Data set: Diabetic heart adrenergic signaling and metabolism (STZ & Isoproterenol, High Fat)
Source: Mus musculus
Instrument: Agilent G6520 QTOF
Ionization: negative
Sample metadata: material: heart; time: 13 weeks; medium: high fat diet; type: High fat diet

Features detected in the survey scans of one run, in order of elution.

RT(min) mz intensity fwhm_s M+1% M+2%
10.00 132.042 1.3e3 28 - -
10.00 270.933 1.3e3 18 - -
10.00 177.035 1.1e3 19 - -
10.01 116.962 3.1e3 57 - -
10.01 198.884 2.9e3 37 - -
10.01 968.524 1.6e3 41 - -
10.01 142.014 1.1e3 30 - -
10.03 308.086 1.0e3 20 - -
10.03 281.078 9.8e2 13 - -
10.03 328.889 9.4e2 11 - -
10.05 114.015 3.9e3 25 - -
10.05 210.978 2.0e3 19 - -
10.05 291.949 1.2e3 17 - -
10.05 268.934 1.0e3 15 - -
10.05 842.546 8.6e2 19 - -
10.06 183.959 2.8e3 19 - -
10.06 256.841 2.7e3 27 - -
10.06 238.876 2.3e3 34 - -
10.06 233.994 2.0e3 22 - -
10.06 896.569 9.7e2 30 - -
10.08 110.067 2.1e3 36 - -
10.08 273.985 9.4e2 6 - -
10.10 260.835 9.3e2 27 - -
10.11 193.015 9.1e2 5 - -
10.11 298.829 8.7e2 6 - -
10.11 118.965 8.7e2 43 - -
10.11 331.102 8.6e2 20 - -
10.13 200.881 2.3e3 32 - -
10.13 190.994 1.7e3 24 - -
10.13 180.998 1.3e3 10 - -
10.15 269.967 1.2e3 10 - -
10.15 314.797 9.4e2 17 - -
10.16 316.796 1.0e3 21 - -
10.18 180.921 1.2e3 8 - -
10.18 777.534 9.9e2 27 - -
10.18 95.020 9.5e2 29 - -
10.20 258.838 2.9e3 24 - -
10.20 248.961 1.4e3 46 - -
10.21 421.213 2.1e3 37 - -
10.23 183.955 2.5e3 17 - -
